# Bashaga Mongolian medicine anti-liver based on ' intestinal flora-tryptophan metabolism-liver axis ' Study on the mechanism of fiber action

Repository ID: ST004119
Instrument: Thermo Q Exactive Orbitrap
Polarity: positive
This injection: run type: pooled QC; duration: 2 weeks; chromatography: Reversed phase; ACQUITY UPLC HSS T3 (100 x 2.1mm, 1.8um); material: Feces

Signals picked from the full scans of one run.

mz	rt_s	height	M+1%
277.1800	310	6.6e5	-
514.3224	310	6.3e5	-
437.3412	310	5.8e5	35
459.2839	310	5.0e5	-
437.3021	310	4.8e5	-
427.3209	310	3.7e5	-
447.3105	310	2.6e5	-
394.2955	310	2.1e5	-
419.2910	310	2.1e5	-
519.2777	310	2.0e5	-
423.3626	312	7.3e5	30
598.3374	312	4.4e5	-
286.3106	312	3.2e5	-
307.2634	312	1.8e5	-
346.3319	314	2.0e6	-
471.3473	314	1.8e6	37
141.9588	314	8.2e5	-
427.3578	314	5.9e5	-
258.2792	314	4.7e5	-
411.3620	314	4.3e5	-
180.9900	314	3.1e5	-
415.3209	314	3.0e5	-
249.1850	314	2.9e5	-
224.0119	314	1.8e5	-
189.1276	314	1.8e5	-
467.2777	314	1.7e5	-
236.1728	314	1.6e5	-
203.1069	314	1.4e5	-
391.2115	316	2.0e6	-
275.2007	316	1.9e6	16
175.1483	316	1.4e6	-
247.1694	316	1.0e6	-
135.1170	316	1.0e6	-
243.2109	316	9.6e5	-
321.2579	316	9.4e5	21
189.1640	316	8.5e5	-
488.2455	316	8.0e5	29
215.1797	316	7.7e5	-
147.1170	316	7.4e5	-
487.2382	316	6.8e5	-
207.1382	316	6.8e5	-
133.1014	316	5.9e5	-
195.1382	316	5.5e5	-
289.2164	316	5.5e5	-
233.1537	316	5.3e5	-
149.1327	316	5.1e5	-
229.1952	316	5.1e5	-
203.1797	316	5.1e5	-
181.1225	316	4.7e5	-
203.1433	316	4.5e5	-
201.1639	316	4.4e5	-
119.0859	316	4.0e5	-
261.1851	316	4.0e5	-
121.1016	316	3.7e5	-
257.2264	316	3.2e5	-
159.1171	316	3.2e5	-
301.2160	316	2.9e5	-
409.3461	316	2.8e5	32
445.2948	316	2.7e5	-
217.1953	316	2.2e5	-
291.2317	316	1.9e5	-
287.2007	316	1.6e5	-
417.3364	316	1.6e5	-
127.0505	316	1.5e5	-
315.2323	316	1.5e5	-
281.2477	318	1.1e6	-
344.3163	318	9.7e5	-
412.2461	318	8.1e5	-
263.2371	318	5.6e5	-
299.2583	318	4.6e5	-
223.1694	318	3.4e5	-
475.3409	318	3.3e5	-
163.1483	318	3.1e5	-
187.1483	318	2.7e5	-
193.1226	318	2.6e5	-
167.1069	318	2.6e5	-
487.3049	318	2.2e5	-
270.2793	318	2.1e5	-
163.1119	318	2.0e5	-
427.2844	318	1.7e5	-
151.1120	318	1.6e5	-
499.3041	318	1.6e5	-
131.0858	318	1.4e5	-
335.2581	321	1.7e6	-
158.1542	321	1.6e6	-
167.0130	321	1.5e6	-
407.3274	321	1.5e6	-
279.2320	321	1.3e6	-
317.2477	321	7.3e5	-
125.9865	321	7.0e5	-
311.2217	321	4.5e5	-
457.2954	321	3.5e5	-
399.3263	321	3.5e5	-
112.5201	321	3.2e5	-
593.3324	321	3.1e5	-
367.2462	321	2.7e5	-
305.2474	321	2.7e5	-
151.0354	321	2.5e5	-
381.3152	321	2.4e5	-
208.0396	321	1.9e5	-
387.2896	321	1.8e5	-
208.0606	321	1.6e5	-
439.3572	323	1.5e6	29
309.2425	323	2.3e5	-
651.2842	325	1.9e6	-
455.3161	325	8.3e5	39
225.1487	325	8.0e5	-
653.2848	325	6.1e5	-
443.3524	325	5.4e5	31
305.1858	325	4.5e5	-
177.1640	325	4.2e5	-
328.2846	325	2.6e5	-
347.6597	325	2.6e5	-
395.2946	325	1.6e5	-
471.3474	327	2.0e6	34
453.3365	327	1.6e6	24
346.6590	327	4.1e5	-
445.3314	327	3.2e5	-
441.3735	327	3.1e5	-
435.3259	327	3.0e5	-
284.6454	327	2.9e5	-
110.5190	327	2.5e5	-
160.9839	327	1.8e5	-
473.3265	329	1.7e6	31
558.3850	329	1.6e6	31
330.3003	329	1.6e6	19
457.3679	329	1.2e6	33
470.2758	329	6.4e5	30
167.0705	329	4.9e5	-
746.4160	329	3.5e5	-
327.2685	329	3.5e5	-
751.3717	329	2.9e5	-
193.0863	329	2.2e5	-
541.3583	329	2.0e5	-
211.0966	329	1.8e5	-
299.2370	329	1.5e5	-
286.2742	331	2.2e6	20
277.1801	334	7.4e5	-
448.3248	334	5.2e5	43
132.0810	334	4.6e5	-
466.3355	334	4.3e5	33
309.2059	334	3.1e5	-
105.0704	334	1.8e5	-
107.0861	336	9.0e5	-
443.2888	336	8.2e5	22
156.1206	336	8.2e5	-
256.1460	336	8.2e5	27
501.3211	336	5.8e5	-
285.6455	336	5.3e5	-
264.1322	336	4.8e5	-
475.2518	336	4.1e5	-
244.6380	336	1.9e5	-
263.1641	336	1.9e5	-
286.6432	336	1.6e5	-
284.3314	338	1.5e6	16
226.1228	338	1.2e6	-
396.3112	338	1.1e6	-
450.4056	338	1.1e6	25
351.3373	338	9.8e5	-
388.3059	338	3.5e5	-
333.2057	338	3.3e5	-
316.3210	338	3.2e5	-
469.3316	338	3.1e5	-
172.1697	338	2.8e5	-
967.1075	338	2.1e5	-
405.3134	338	1.6e5	-
315.2532	340	1.5e6	-
337.2352	340	1.4e6	-
389.2689	340	6.8e5	-
337.2523	340	6.4e5	24
415.2116	340	5.0e5	-
383.3281	340	1.8e5	-
486.2306	340	1.6e5	-
356.2796	342	1.2e6	-
582.3426	342	7.6e5	-
369.3479	342	3.9e5	-
332.3161	342	3.5e5	-
261.2214	342	3.2e5	-
240.2686	342	2.4e5	-
437.3051	342	2.0e5	-
467.2774	344	1.8e6	21
281.2477	344	1.7e6	22
339.2510	344	1.4e6	22
421.3066	344	1.2e6	25
382.2437	344	1.0e6	-
572.3643	344	9.3e5	-
485.2886	344	9.1e5	31
403.2958	344	9.0e5	26
284.2949	344	8.7e5	-
245.2265	344	8.5e5	-
385.2374	344	6.9e5	-
335.2196	344	5.1e5	-
153.0112	344	4.1e5	-
387.1992	344	3.4e5	-
175.1484	344	3.2e5	-
307.2633	344	2.3e5	-
577.3193	344	2.3e5	-
179.1433	344	2.2e5	-
151.1119	344	2.0e5	-
280.1626	344	1.5e5	-
165.1277	344	1.5e5	-
124.0873	347	2.0e6	-
441.3730	347	1.4e6	34
313.2738	347	1.3e6	21
449.2665	347	1.1e6	20
489.2313	347	9.0e5	-
406.3431	347	8.5e5	-
330.2642	347	7.5e5	-
423.3624	347	7.5e5	38
407.3310	347	6.4e5	31
272.2950	347	6.0e5	-
507.2698	347	4.3e5	-
317.2479	347	4.2e5	-
642.3698	347	3.3e5	-
207.1746	347	3.0e5	-
148.1334	347	2.6e5	-
203.1797	347	2.5e5	-
311.2580	347	2.2e5	-
277.1434	347	1.9e5	-
447.3107	347	1.5e5	-
330.3004	349	1.9e6	22
113.0172	349	5.8e5	-
311.6982	349	2.2e5	-
110.0236	349	1.8e5	-
248.1491	349	1.5e5	-
439.3210	351	1.9e6	34
375.2897	351	1.6e6	25
443.3524	351	1.5e6	33
716.3698	351	1.0e6	33
466.3356	351	8.7e5	-
441.3370	351	8.6e5	-
317.2688	351	8.5e5	-
339.2681	351	8.3e5	27
304.3000	351	7.0e5	-
721.3253	351	5.5e5	-
333.1674	351	5.3e5	-
237.1122	351	5.0e5	-
410.2178	351	4.7e5	-
177.1639	351	4.7e5	-
189.1640	351	4.3e5	-
554.2810	351	4.1e5	-
209.1175	351	4.0e5	-
426.4055	351	3.4e5	-
411.3259	351	3.0e5	-
369.2619	351	3.0e5	-
193.1590	351	2.9e5	-
293.1750	351	2.8e5	-
429.3369	351	2.5e5	-
245.1537	351	2.3e5	-
239.1433	351	2.2e5	-
265.1801	351	1.8e5	-
377.3204	351	1.8e5	-
219.1382	351	1.8e5	-
211.1696	351	1.7e5	-
395.3311	351	1.6e5	-
529.3509	351	1.6e5	-
201.2348	351	1.5e5	-
261.1851	351	1.5e5	-
335.2580	353	4.7e5	-
415.3209	353	4.2e5	-
464.3201	353	2.1e5	-
647.5094	355	8.6e5	39
669.4912	355	8.3e5	37
408.2513	355	7.0e5	-
448.2437	355	7.0e5	-
285.2425	355	5.8e5	-
401.2322	355	2.9e5	-
418.3317	358	2.3e6	28
289.1797	358	2.2e5	-
225.0296	358	2.1e5	-
307.2271	358	1.9e5	-
309.2578	360	2.2e6	-
414.2156	360	1.6e6	-
505.4118	360	1.5e6	37
266.2845	360	1.3e6	-
468.3087	360	1.3e6	-
407.3024	360	1.2e6	-
337.2526	360	9.5e5	-
616.4267	360	9.3e5	-
528.3172	360	8.7e5	31
438.2618	360	7.1e5	23
344.3161	360	7.0e5	-
343.2635	360	6.8e5	-
270.2794	360	6.1e5	-
487.3423	360	4.9e5	-
598.3377	360	4.8e5	-
200.2470	360	4.6e5	-
427.3209	360	4.5e5	-
370.2957	360	4.0e5	-
573.3177	360	3.7e5	-
488.2307	360	3.7e5	-
804.4585	360	3.7e5	-
200.2298	360	3.0e5	-
547.3624	360	2.7e5	-
351.2533	360	2.6e5	-
200.2454	360	2.4e5	-
483.3098	360	2.4e5	-
327.2683	360	2.3e5	-
517.3507	360	2.3e5	-
191.1068	360	2.1e5	-
460.3508	360	2.0e5	-
661.4051	360	1.9e5	-
499.3398	360	1.9e5	-
130.1643	360	1.8e5	-
442.3025	360	1.8e5	-
180.0447	360	1.6e5	-
104.0308	360	1.6e5	-
503.3714	360	1.6e5	-
427.3559	362	5.0e5	30
411.3615	362	3.9e5	31
139.0751	362	2.3e5	-
409.3431	364	2.1e6	31
457.3679	364	1.9e6	32
421.3466	364	1.5e6	29
358.2953	364	9.8e5	28
582.3430	364	8.6e5	-
192.0656	364	2.8e5	-
205.1590	364	2.5e5	-
161.0963	364	2.5e5	-
233.1901	364	2.1e5	-
305.2476	364	1.5e5	-
299.2582	366	2.0e6	-
281.1385	366	1.7e6	-
453.1676	366	1.5e6	-
346.3318	366	1.0e6	-
305.2113	366	6.5e5	-
730.5253	366	5.7e5	-
502.2803	366	5.5e5	28
295.1178	366	5.3e5	-
146.0602	366	5.1e5	-
162.0552	366	4.9e5	-
533.2936	366	4.7e5	-
208.0607	366	4.2e5	-
452.4212	366	3.0e5	-
133.0650	366	2.4e5	-
135.0807	368	1.5e6	-
446.2540	368	1.0e6	40
397.2012	368	5.4e5	-
469.3317	370	5.5e5	-
518.3248	370	4.7e5	-
121.0236	370	3.4e5	-
353.2686	370	2.5e5	-
389.2688	373	1.8e6	24
374.3631	373	1.3e6	-
390.3215	373	1.2e6	21
630.4057	373	7.9e5	27
473.3631	373	5.4e5	-
584.4309	373	5.1e5	-
448.3248	373	4.6e5	37
598.3070	373	4.1e5	-
144.0657	373	3.7e5	-
323.2581	373	3.1e5	-
411.2895	373	3.0e5	-
339.2896	373	2.6e5	-
917.4862	373	2.5e5	-
451.3212	373	2.3e5	-
515.2761	373	2.3e5	-
203.9714	373	2.0e5	-
315.2321	373	1.7e5	-
170.9810	373	1.5e5	-
122.5475	375	1.1e6	-
295.1907	375	6.2e5	-
102.5361	375	4.5e5	-
335.2196	375	3.8e5	-
112.5201	375	3.2e5	-
130.5335	375	2.5e5	-
151.0756	375	1.8e5	-
268.3001	375	1.7e5	-
410.2668	377	4.0e5	-
424.3426	377	3.2e5	-
219.1381	377	2.5e5	-
337.2351	379	1.6e6	22
455.3521	379	9.1e5	36
367.2998	379	9.0e5	34
461.3635	379	8.5e5	33
251.1643	379	6.9e5	-
437.3415	379	4.2e5	-
281.2953	379	3.4e5	-
325.2738	379	2.6e5	-
225.1486	379	2.3e5	-
261.2215	379	1.8e5	-
483.3449	381	1.2e6	31
774.4115	381	1.1e6	35
612.3226	381	1.0e6	34
407.3310	381	9.9e5	39
879.5473	381	8.9e5	-
235.1331	381	7.9e5	-
547.2724	381	7.6e5	-
233.1538	381	5.5e5	-
779.3673	381	4.7e5	-
405.3115	381	4.5e5	-
247.1697	381	4.3e5	-
445.2780	381	4.0e5	-
395.3311	381	3.8e5	-
173.1328	381	2.9e5	-
515.3721	381	2.8e5	-
617.2782	381	2.7e5	-
862.4990	381	2.6e5	-
242.2844	381	2.6e5	-
700.4114	381	2.2e5	-
